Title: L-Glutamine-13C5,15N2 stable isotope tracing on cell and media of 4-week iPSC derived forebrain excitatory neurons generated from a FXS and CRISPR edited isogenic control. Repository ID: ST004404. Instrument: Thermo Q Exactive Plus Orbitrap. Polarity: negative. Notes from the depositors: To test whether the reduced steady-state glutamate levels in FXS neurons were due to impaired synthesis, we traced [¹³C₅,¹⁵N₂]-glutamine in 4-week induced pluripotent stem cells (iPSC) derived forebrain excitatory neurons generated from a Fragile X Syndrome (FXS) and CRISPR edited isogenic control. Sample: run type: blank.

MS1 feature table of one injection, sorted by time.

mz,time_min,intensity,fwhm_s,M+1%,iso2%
268.098,2.49,1.4e5,6,22,-
180.547,2.49,1.3e5,7,-,-
76.987,2.49,1.1e5,7,-,-
144.045,2.49,1.0e5,17,-,-
230.082,2.49,1.0e5,4,-,-
164.890,2.49,1.0e5,12,-,-
236.093,2.49,7.5e4,6,-,-
206.082,2.49,7.3e4,10,-,-
151.061,2.49,6.9e4,10,-,-
180.077,2.49,6.3e4,23,-,-
245.129,2.49,6.3e4,4,-,-
199.097,2.49,6.2e4,9,-,-
312.616,2.49,6.0e4,4,-,-
286.089,2.49,5.6e5,6,29,-
246.103,2.49,3.2e5,5,20,-
412.155,2.49,2.5e5,6,25,-
248.082,2.49,1.8e5,7,17,-
227.559,2.49,9.5e4,6,-,-
330.569,2.49,8.6e4,6,-,-
229.134,2.49,7.7e4,13,-,-
521.141,2.49,5.8e4,6,-,-
352.131,2.51,2.4e5,9,25,-
202.108,2.51,1.0e5,7,-,-
453.134,2.51,9.9e4,17,-,-
283.119,2.51,6.4e4,6,-,-
594.176,2.52,8.9e4,13,-,-
576.151,2.53,1.9e5,32,-,-
450.171,2.53,8.1e4,9,28,-
549.132,2.53,7.6e4,36,-,-
649.176,2.54,6.6e4,11,28,-
134.006,2.58,1.1e5,17,-,-
415.095,2.59,1.2e5,35,22,-
180.033,2.61,9.1e4,20,-,-
162.959,2.63,8.4e4,32,-,-
171.011,2.63,6.4e4,16,-,-
87.002,2.66,1.6e5,12,-,-
149.000,2.68,1.5e5,16,-,-
371.060,2.73,3.1e5,16,21,4
361.065,2.73,1.1e5,22,17,-
172.991,2.78,1.7e5,13,-,-
241.073,2.78,8.2e4,20,-,-
305.024,2.85,8.2e4,16,9,-
356.077,2.87,9.9e4,42,-,-
193.071,2.87,6.1e4,7,-,-
232.119,2.90,2.8e5,35,13,-
345.088,2.90,9.7e4,22,-,-
333.092,2.90,3.2e5,3,-,-
289.102,2.90,1.0e5,6,-,-
98.948,2.92,1.8e5,9,-,-
172.097,2.92,1.8e5,51,-,-
188.035,2.92,7.6e4,22,-,-
158.081,2.95,2.2e5,80,-,-
147.067,2.97,6.1e5,22,-,-
175.062,2.97,5.8e5,12,-,-
162.066,2.97,5.4e5,23,-,-
189.077,2.97,4.6e5,13,-,-
144.056,2.97,4.6e5,17,-,-
198.078,2.97,4.4e5,17,-,-
172.062,2.97,4.1e5,13,-,-
177.077,2.97,4.0e5,13,-,-
187.062,2.97,3.6e5,13,-,-
173.046,2.97,3.6e5,13,-,-
146.035,2.97,3.2e5,17,-,-
160.051,2.97,3.1e5,13,-,-
133.040,2.97,3.1e5,19,-,-
213.089,2.97,3.0e5,19,-,-
116.024,2.97,3.0e5,14,-,-
119.024,2.97,2.7e5,22,-,-
185.082,2.97,2.7e5,12,-,-
210.078,2.97,2.6e5,19,-,-
190.073,2.97,2.6e5,13,-,-
161.082,2.97,2.5e5,13,-,-
216.089,2.97,2.5e5,12,-,-
158.046,2.97,2.5e5,12,-,-
214.073,2.97,2.5e5,12,-,-
184.062,2.97,2.4e5,13,-,-
225.089,2.97,2.4e5,12,-,-
200.094,2.97,2.3e5,12,-,-
201.078,2.97,2.2e5,13,-,-
164.082,2.97,2.2e5,16,-,-
164.046,2.97,2.2e5,23,-,-
119.060,2.97,2.1e5,36,-,-
89.013,2.97,1.9e5,12,-,-
203.093,2.97,1.9e5,19,-,-
158.071,2.97,1.8e5,12,-,-
174.066,2.97,1.8e5,13,-,-
117.019,2.97,1.8e5,6,-,-
228.089,2.97,1.8e5,7,-,-
156.056,2.97,1.8e5,12,-,-
174.078,2.97,1.7e5,12,-,-
211.073,2.97,1.7e5,12,-,-
237.089,2.97,1.6e5,10,-,-
188.057,2.97,1.6e5,12,-,-
169.051,2.97,1.5e5,23,-,-
155.035,2.97,1.5e5,19,-,-
188.093,2.97,1.4e5,30,-,-
142.040,2.97,1.4e5,13,-,-
230.104,2.97,1.4e5,6,-,-
135.019,2.97,1.3e5,22,-,-
199.073,2.97,1.3e5,12,-,-
147.030,2.97,1.3e5,10,-,-
205.073,2.97,1.2e5,12,-,-
199.062,2.97,1.2e5,38,-,-
243.100,2.97,1.2e5,7,-,-
226.073,2.97,1.2e5,4,-,-
149.035,2.97,1.1e5,32,-,-
201.089,2.97,1.0e5,10,-,-
223.073,2.97,1.0e5,7,-,-
241.084,2.97,9.9e4,10,-,-
255.100,2.97,9.6e4,10,-,-
149.071,2.97,9.5e4,13,-,-
187.073,2.97,9.3e4,12,-,-
197.083,2.97,9.2e4,12,-,-
224.094,2.97,9.2e4,10,-,-
115.029,2.97,9.2e4,13,-,-
240.089,2.97,9.0e4,7,-,-
213.078,2.97,9.0e4,13,-,-
252.100,2.97,8.9e4,4,-,-
218.068,2.97,8.7e4,12,-,-
227.105,2.97,8.7e4,13,-,-
172.051,2.97,8.3e4,12,-,-
149.054,2.97,8.2e4,14,-,-
212.057,2.97,8.1e4,12,-,-
232.084,2.97,7.9e4,10,-,-
151.070,2.97,7.7e4,6,-,-
170.046,2.97,7.3e4,17,-,-
190.062,2.97,7.0e4,13,-,-
189.041,2.97,7.0e4,12,-,-
153.066,2.97,6.8e4,13,-,-
266.116,2.97,6.7e4,13,-,-
267.100,2.97,6.5e4,10,-,-
178.073,2.97,6.5e4,6,-,-
219.088,2.97,6.3e4,9,-,-
240.100,2.97,6.2e4,8,-,-
264.100,2.97,6.2e4,10,-,-
214.109,2.97,6.2e4,22,-,-
160.070,2.97,6.0e4,12,-,-
257.116,2.97,6.0e4,12,-,-
269.116,2.97,6.0e4,10,-,-
176.046,3.00,1.3e5,13,-,-
94.040,3.00,8.1e4,15,-,-
76.003,3.02,2.0e5,14,-,-
94.003,3.02,1.7e5,17,-,-
117.019,3.02,1.5e5,10,-,-
239.105,3.02,1.2e5,12,-,-
162.030,3.02,1.2e5,25,-,-
137.046,3.02,1.0e5,16,-,-
79.029,3.02,9.4e4,13,-,-
132.039,3.02,8.6e4,15,-,-
218.104,3.02,8.4e4,17,-,-
135.038,3.02,8.3e4,17,-,-
106.048,3.02,8.3e4,36,-,-
100.998,3.02,7.5e4,16,-,-
96.044,3.02,7.3e4,52,-,-
144.019,3.02,7.2e4,12,-,-
84.019,3.02,6.9e4,17,-,-
119.035,3.02,6.8e4,16,-,-
149.082,3.02,6.5e4,23,-,-
141.029,3.02,6.5e4,17,-,-
124.059,3.02,6.5e4,20,-,-
126.030,3.02,6.0e4,20,-,-
253.084,3.02,5.9e4,10,-,-
92.013,3.02,5.8e4,6,-,-
207.088,3.04,6.3e4,12,-,-
99.055,3.04,6.0e4,17,-,-
123.066,3.04,5.8e4,10,-,-
229.084,3.07,8.9e4,4,-,-
242.104,3.07,8.3e4,13,-,-
729.088,3.12,2.7e5,14,43,-
375.031,3.12,3.4e5,19,25,-
76.987,3.14,1.4e5,16,-,-
79.955,3.14,5.9e4,16,-,-
649.175,3.14,1.5e5,14,29,13
352.041,3.14,6.4e4,19,-,-
135.011,3.16,2.5e5,20,-,-
564.137,3.16,5.9e4,19,-,-
93.033,3.19,4.7e5,83,-,-
144.045,3.19,1.6e5,19,-,-
415.023,3.19,8.1e4,22,24,-
128.932,3.21,5.8e5,16,-,-
82.945,3.21,1.5e5,14,-,-
84.942,3.21,1.1e5,16,-,-
574.158,3.22,6.6e4,19,-,-
130.929,3.24,1.0e5,14,-,-
114.037,3.26,6.6e4,22,-,-
285.593,3.28,5.0e5,16,-,-
286.089,3.28,1.2e5,19,28,-
193.072,3.28,1.1e5,38,-,-
494.217,3.28,9.3e4,20,-,-
156.066,3.28,7.2e4,35,-,-
170.046,3.28,6.7e4,12,-,-
103.034,3.28,6.6e4,45,-,-
140.071,3.28,5.8e4,93,-,-
124.059,3.28,5.8e4,14,-,-
593.173,3.31,2.0e5,14,30,10
158.046,3.31,1.9e5,12,-,-
200.057,3.31,1.4e5,12,-,-
230.104,3.31,1.1e5,11,-,-
125.071,3.31,9.1e4,39,-,-
203.057,3.31,9.0e4,32,-,-
172.051,3.31,6.6e4,10,-,-
246.103,3.31,6.5e4,17,-,-
135.038,3.31,5.9e4,12,-,-
140.034,3.31,5.9e4,45,-,-
114.018,3.33,3.6e5,14,-,-
188.057,3.33,1.4e5,12,-,-
73.016,3.33,1.2e5,32,-,-
98.035,3.33,1.2e5,12,-,-
178.061,3.33,1.2e5,12,-,-
176.082,3.33,1.1e5,14,-,-
126.019,3.33,9.0e4,13,-,-
186.113,3.33,8.5e4,29,-,-
154.061,3.33,8.4e4,16,-,-
158.054,3.33,8.2e4,12,-,-
137.082,3.33,7.5e4,17,-,-
155.045,3.33,7.1e4,41,-,-
111.008,3.33,6.6e4,22,-,-
168.041,3.33,5.8e4,10,-,-
163.062,3.36,6.1e5,13,-,-
107.024,3.36,5.9e5,13,-,-
110.035,3.36,5.5e5,13,-,-
95.024,3.36,5.4e5,14,-,-
165.077,3.36,4.6e5,16,-,-
146.071,3.36,4.3e5,13,-,-
111.055,3.36,4.3e5,13,-,-
108.019,3.36,3.7e5,13,-,-
108.055,3.36,3.7e5,13,-,-
173.082,3.36,3.6e5,12,-,-
93.008,3.36,3.4e5,13,-,-
97.039,3.36,3.1e5,13,-,-
149.046,3.36,2.9e5,12,-,-
96.055,3.36,2.8e5,13,-,-
202.073,3.36,2.6e5,12,-,-
134.071,3.36,2.6e5,13,-,-
76.003,3.36,2.6e5,10,-,-
108.038,3.36,2.3e5,38,-,-
94.003,3.36,2.1e5,12,-,-
123.019,3.36,2.0e5,12,-,-
152.046,3.36,2.0e5,13,-,-
138.030,3.36,1.9e5,14,-,-
150.030,3.36,1.9e5,13,-,-
212.094,3.36,1.9e5,14,-,-
135.067,3.36,1.7e5,13,-,-
117.019,3.36,1.7e5,13,-,-
135.030,3.36,1.7e5,12,-,-
120.019,3.36,1.6e5,13,-,-
196.062,3.36,1.5e5,13,-,-
191.093,3.36,1.5e5,14,-,-
140.045,3.36,1.5e5,13,-,-
160.062,3.36,1.4e5,12,-,-
162.078,3.36,1.4e5,13,-,-
76.987,3.36,1.4e5,10,-,-
191.057,3.36,1.4e5,13,-,-
147.030,3.36,1.3e5,13,-,-
132.019,3.36,1.3e5,13,-,-
151.061,3.36,1.3e5,13,-,-
159.030,3.36,1.3e5,12,-,-
104.024,3.36,1.2e5,10,-,-
97.003,3.36,1.1e5,13,-,-
95.060,3.36,1.1e5,14,-,-
158.035,3.36,1.0e5,14,-,-
99.007,3.36,1.0e5,30,-,-
180.077,3.36,1.0e5,13,-,-
177.041,3.36,1.0e5,12,-,-
122.071,3.36,9.9e4,13,-,-
94.040,3.36,8.8e4,12,-,-
137.071,3.36,8.8e4,14,-,-
137.046,3.36,8.7e4,12,-,-
118.004,3.36,8.5e4,10,-,-
79.029,3.36,8.1e4,12,-,-
176.057,3.36,8.0e4,13,-,-
93.044,3.36,7.9e4,13,-,-
162.055,3.36,7.8e4,77,-,-
226.073,3.36,7.3e4,9,-,-
72.992,3.36,7.0e4,35,-,-
84.019,3.36,7.0e4,12,-,-
218.068,3.36,6.7e4,12,-,-
84.044,3.36,6.7e4,43,-,-
197.083,3.36,6.3e4,12,-,-
189.041,3.36,6.2e4,13,-,-
141.029,3.36,6.1e4,13,-,-
144.019,3.36,6.0e4,13,-,-
228.089,3.36,1.4e5,11,-,-
243.100,3.36,9.3e4,11,-,-
225.089,3.38,2.1e5,11,-,-
313.098,3.38,1.9e5,19,-,-
239.105,3.38,1.2e5,11,-,-
224.094,3.38,9.0e4,9,-,-
241.084,3.38,9.0e4,11,7,-
266.116,3.38,8.1e4,7,-,-
223.073,3.38,8.1e4,12,-,-
232.084,3.38,8.0e4,10,-,-
242.105,3.38,7.8e4,12,-,-
229.084,3.38,7.7e4,10,-,-
252.100,3.38,7.5e4,9,-,-
251.105,3.38,7.2e4,12,-,-
152.082,3.38,7.1e4,13,-,-
227.104,3.38,6.3e4,10,-,-
207.088,3.38,6.1e4,13,-,-
203.049,3.38,5.9e4,20,-,-
199.098,3.38,5.9e4,16,-,-
257.116,3.38,5.8e4,10,-,-
139.075,3.43,1.2e5,15,-,-
305.078,3.43,8.5e4,20,8,-
107.036,3.45,7.5e4,7,-,-
206.046,3.45,7.2e4,65,-,-
122.966,3.45,6.3e4,61,-,-
292.061,3.48,1.4e5,19,-,-
157.991,3.55,1.0e5,15,-,-
162.959,3.57,1.6e5,54,-,-
266.104,3.57,1.2e5,27,-,-
117.055,3.57,8.1e4,44,-,-
126.904,3.57,6.0e4,103,-,-
127.039,3.57,5.9e4,71,-,-
131.035,3.60,2.1e5,9,-,-
144.066,3.60,1.2e5,35,-,-
228.932,3.60,9.0e4,52,-,-
248.998,3.62,5.0e5,14,12,-
136.050,3.62,1.8e5,6,-,-
218.103,3.62,1.8e5,25,-,-
133.991,3.67,1.3e5,15,-,-
136.050,3.70,2.2e5,6,-,-
116.927,3.70,1.6e5,74,-,-
100.021,3.72,8.4e4,22,-,-
155.070,3.74,9.2e4,12,-,-
255.089,3.74,6.8e4,31,-,-
131.035,3.77,2.4e5,10,-,-
126.952,3.82,8.2e4,12,-,-
155.017,3.82,7.4e4,13,-,-
138.055,3.84,5.3e5,16,9,-
265.033,3.84,2.9e5,17,11,-
242.067,3.87,1.1e5,22,-,-
136.039,3.89,8.3e4,23,-,-
136.990,3.91,3.8e5,13,-,-
116.049,3.91,6.5e4,12,-,-
131.035,3.96,3.0e5,19,-,-
136.051,3.96,2.6e5,19,-,-
179.034,3.96,1.4e5,16,-,-
107.049,3.96,6.4e4,19,-,-
198.954,3.99,6.0e4,61,-,-
154.946,4.01,1.4e5,54,-,-
218.067,4.01,7.0e4,15,-,-
258.921,4.03,6.2e4,58,-,-
232.925,4.08,5.9e4,51,-,-
194.905,4.11,1.1e5,65,-,-
355.074,4.11,6.5e4,19,10,-
172.957,4.13,4.0e5,57,-,-
157.076,4.13,6.8e4,26,-,-
289.102,4.14,3.2e5,24,-,-
277.018,4.16,3.3e5,10,12,-
136.050,4.18,2.5e5,9,-,-
135.030,4.18,6.3e4,22,-,-
290.105,4.18,6.1e4,23,-,-
87.007,4.20,3.9e5,20,-,-
263.079,4.20,6.6e4,17,-,-
333.092,4.20,6.3e4,25,-,-
408.124,4.23,1.1e5,26,-,-
76.969,4.25,3.9e5,51,-,-
267.048,4.28,1.2e5,16,-,-
145.013,4.30,8.7e4,10,-,-
423.021,4.30,7.1e4,13,10,-
303.110,4.31,1.6e5,20,19,-
131.035,4.32,3.3e5,10,-,-
160.006,4.32,7.2e4,14,-,-
243.006,4.32,7.0e4,14,-,-
325.092,4.32,6.7e4,21,-,-
154.050,4.32,6.2e4,25,-,-
553.173,4.33,1.4e5,14,-,-
392.069,4.33,6.2e4,17,14,-
94.003,4.35,6.0e4,10,-,-
521.100,4.35,5.9e4,13,-,-
164.034,4.37,2.4e5,13,-,-
479.198,4.37,2.0e5,23,25,-
110.957,4.37,2.0e5,10,-,-
218.563,4.37,1.1e5,25,-,-
139.006,4.37,6.6e4,25,-,-
220.082,4.37,6.6e4,9,-,-
240.085,4.38,1.3e5,20,-,-
576.188,4.40,2.9e5,18,-,-
400.055,4.40,1.1e5,16,14,-
251.059,4.40,6.4e4,13,-,-
437.214,4.40,6.1e5,13,19,3
468.166,4.40,2.3e5,12,21,-
438.134,4.42,5.1e5,21,24,6
88.039,4.42,2.9e5,30,-,-
322.077,4.42,2.5e5,19,12,-
281.099,4.42,1.9e5,18,-,-
360.157,4.42,1.5e5,22,21,-
445.200,4.42,7.0e4,12,31,-
321.081,4.42,6.6e4,17,-,-
72.992,4.42,6.2e4,42,-,-
601.165,4.43,2.6e5,17,32,-
146.081,4.45,2.2e5,20,-,-
578.199,4.45,7.2e4,16,-,-
87.039,4.45,6.1e4,81,-,-
218.094,4.47,7.7e4,19,-,-
266.104,4.47,8.9e4,18,-,-
655.220,4.47,7.8e4,14,-,-
148.051,4.49,4.5e5,42,-,-
131.035,4.49,4.3e5,6,-,-
